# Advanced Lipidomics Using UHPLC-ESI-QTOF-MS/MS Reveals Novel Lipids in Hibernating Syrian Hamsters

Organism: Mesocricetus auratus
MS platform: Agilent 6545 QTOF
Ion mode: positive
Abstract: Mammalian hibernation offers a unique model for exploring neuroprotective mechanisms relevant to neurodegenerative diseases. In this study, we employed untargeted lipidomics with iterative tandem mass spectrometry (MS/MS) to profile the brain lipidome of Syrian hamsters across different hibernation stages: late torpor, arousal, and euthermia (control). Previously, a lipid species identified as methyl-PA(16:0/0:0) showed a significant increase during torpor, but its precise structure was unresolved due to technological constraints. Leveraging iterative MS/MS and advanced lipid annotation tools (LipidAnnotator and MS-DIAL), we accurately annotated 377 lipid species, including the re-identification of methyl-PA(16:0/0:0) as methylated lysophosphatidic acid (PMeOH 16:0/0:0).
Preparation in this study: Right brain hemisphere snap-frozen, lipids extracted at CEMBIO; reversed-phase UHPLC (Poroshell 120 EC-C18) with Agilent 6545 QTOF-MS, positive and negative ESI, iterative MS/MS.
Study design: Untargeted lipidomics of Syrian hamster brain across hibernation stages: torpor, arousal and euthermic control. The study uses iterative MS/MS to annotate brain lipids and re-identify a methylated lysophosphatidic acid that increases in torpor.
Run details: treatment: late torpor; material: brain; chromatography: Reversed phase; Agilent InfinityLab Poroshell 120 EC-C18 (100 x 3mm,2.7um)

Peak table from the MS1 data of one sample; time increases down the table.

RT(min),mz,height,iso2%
4.78,421.327,6.5e2,-
4.80,399.349,1.4e3,-
4.81,241.003,1.9e3,-
4.83,612.163,5.5e3,44
4.83,741.195,4.5e3,57
4.83,371.101,1.1e3,-
4.83,297.082,9.1e2,-
4.85,440.421,7.7e2,-
4.85,382.368,6.6e2,-
4.86,596.509,1.2e3,-
4.88,420.319,1.5e3,-
4.88,552.196,1.2e3,-
4.90,241.040,7.5e2,-
4.90,385.273,6.0e2,-
4.91,552.483,1.4e3,-
4.93,190.126,6.5e2,-
4.93,175.119,6.0e2,-
4.93,457.405,5.8e2,-
4.95,849.508,9.5e2,-
4.95,228.984,6.4e2,-
4.96,580.434,7.7e2,-
4.98,396.395,2.1e3,-
4.98,1086.046,1.8e3,-
4.98,1108.029,1.6e3,-
4.98,1119.018,1.4e3,-
4.98,1097.038,1.3e3,-
4.98,441.298,1.1e3,-
4.98,1130.012,1.0e3,-
4.98,360.324,9.6e2,-
4.98,1140.999,8.0e2,-
5.00,477.368,3.6e3,-
5.00,488.394,1.3e3,-
5.01,419.315,4.5e3,-
5.03,508.457,1.4e3,-
5.03,1121.000,1.3e3,-
5.03,114.110,9.8e2,-
5.03,433.284,6.3e2,-
5.05,1065.041,4.3e3,-
5.05,1087.025,3.8e3,-
5.05,657.235,3.4e3,-
5.05,1076.032,3.0e3,-
5.05,1098.015,2.7e3,-
5.05,1109.006,2.6e3,-
5.05,1120.498,2.3e3,-
5.05,464.430,1.4e3,-
5.05,1494.825,9.1e2,-
5.05,169.133,8.8e2,-
5.05,1213.968,8.1e2,-
5.05,571.398,7.1e2,-
5.05,381.339,6.8e2,-
5.05,1472.847,6.4e2,-
5.08,171.156,8.4e2,-
5.08,520.483,7.8e2,-
5.08,491.384,7.8e2,-
5.08,462.433,5.9e2,-
5.10,409.328,2.9e3,-
5.10,423.345,1.6e3,-
5.10,425.304,9.5e2,-
5.11,298.347,1.3e3,-
5.11,968.275,1.0e3,-
5.11,967.275,9.6e2,-
5.11,268.998,8.8e2,-
5.11,927.248,7.2e2,-
5.11,926.249,7.0e2,-
5.11,481.398,5.9e2,-
5.13,566.427,5.9e2,-
5.16,762.180,1.7e3,56
5.16,435.345,6.0e2,-
5.18,582.207,1.4e3,-
5.18,792.574,8.8e2,-
5.20,776.576,1.3e3,-
5.20,449.406,6.6e2,-
5.20,120.983,6.3e2,-
5.20,333.299,5.9e2,-
5.21,420.404,9.4e2,-
5.21,463.378,5.9e2,-
5.23,461.430,1.1e3,-
5.23,521.431,6.6e2,-
5.23,884.543,6.0e2,-
5.25,433.331,1.1e3,-
5.26,529.422,7.3e2,-
5.26,122.054,6.6e2,-
5.28,475.425,8.1e2,-
5.30,774.563,7.3e2,-
5.31,138.128,2.0e3,-
5.31,902.493,1.2e3,-
5.33,880.511,3.6e3,-
5.35,104.992,1.2e3,-
5.35,667.176,6.9e2,-
5.36,520.483,7.6e2,-
5.36,389.259,7.0e2,-
5.36,860.543,6.8e2,-
5.38,984.462,7.6e2,-
5.38,973.470,7.3e2,-
5.38,962.480,7.1e2,-
5.38,951.491,6.9e2,-
5.38,940.497,6.7e2,-
5.38,462.432,5.8e2,-
5.40,112.112,1.2e3,-
5.40,165.965,6.0e2,-
5.41,300.289,6.9e2,-
5.43,534.499,2.6e3,-
5.43,919.493,1.8e3,-
5.43,631.483,1.6e3,-
5.43,786.527,6.5e2,-
5.43,476.446,6.4e2,-
5.45,930.484,1.6e3,-
5.45,597.487,1.2e3,-
5.45,1544.865,7.6e2,-
5.45,421.326,6.2e2,-
5.45,366.140,6.2e2,-
5.45,1566.846,5.7e2,-
5.46,815.213,2.7e3,-
5.46,816.214,2.3e3,47
5.48,856.512,1.2e3,-
5.48,273.185,5.8e2,-
5.50,657.498,1.4e3,-
5.50,931.487,7.8e2,-
5.51,952.466,4.7e3,-
5.51,1057.430,1.2e3,-
5.51,836.541,6.2e2,-
5.53,941.475,5.7e3,-
5.53,1181.750,4.4e3,26
5.53,963.458,3.5e3,-
5.53,1203.732,3.4e3,25
5.53,974.448,2.1e3,-
5.53,930.986,1.6e3,-
5.53,728.601,1.2e3,-
5.53,1046.439,8.3e2,-
5.53,274.092,7.1e2,-
5.53,1384.830,6.2e2,-
5.55,493.416,6.0e2,-
5.55,1163.740,5.6e2,-
5.55,361.222,5.6e2,-
5.56,727.208,7.8e2,-
5.58,505.396,4.6e3,-
5.58,700.571,1.2e3,-
5.58,178.125,8.8e2,-
5.58,477.310,5.9e2,-
5.58,742.580,5.9e2,-
5.60,509.431,2.3e3,-
5.60,202.962,8.0e2,-
5.61,129.109,6.4e2,-
5.63,447.347,3.7e3,-
5.63,400.345,7.6e2,-
5.65,623.504,1.3e3,-
5.65,440.409,1.2e3,-
5.65,626.215,8.6e2,-
5.65,812.543,8.5e2,-
5.65,508.481,8.2e2,-
5.65,441.410,5.9e2,-
5.66,817.499,5.9e2,-
5.66,382.440,5.6e2,-
5.68,448.350,1.3e3,-
5.68,170.998,7.5e2,-
5.68,714.587,7.1e2,-
5.68,1494.827,7.1e2,-
5.68,272.945,5.9e2,-
5.70,462.146,6.0e2,-
5.71,534.499,3.4e3,-
5.71,469.328,9.9e2,-
5.71,476.446,7.5e2,-
5.71,603.509,5.8e2,-
5.75,427.380,1.5e3,-
5.75,410.400,6.2e2,-
5.76,485.432,3.0e3,-
5.76,468.453,8.8e2,-
5.76,850.509,5.9e2,-
5.78,726.587,1.9e3,23
5.78,748.568,1.0e3,-
5.78,421.359,6.0e2,-
5.80,469.365,2.1e3,-
5.80,1041.293,8.5e2,64
5.80,489.403,7.9e2,-
5.81,425.339,1.5e3,-
5.81,612.556,1.4e3,-
5.83,385.346,8.3e2,-
5.83,228.983,6.1e2,-
5.85,623.503,3.8e3,17
5.85,883.533,1.8e3,-
5.85,506.400,1.7e3,-
5.85,905.514,1.6e3,-
5.85,900.559,9.7e2,-
5.85,927.495,9.0e2,-
5.85,657.235,9.0e2,-
5.86,211.144,5.6e2,-
5.88,836.198,1.2e3,62
5.88,149.100,6.9e2,-
5.88,160.973,6.5e2,-
5.90,877.225,7.4e2,-
5.90,878.227,6.8e2,-
5.91,340.357,6.6e2,-
5.93,675.543,5.9e3,11
5.93,608.466,7.7e2,-
5.93,697.525,7.1e2,-
6.00,678.507,8.3e2,-
6.00,178.133,7.8e2,-
6.00,226.988,6.5e2,-
6.01,945.484,8.6e2,-
6.01,325.228,7.1e2,-
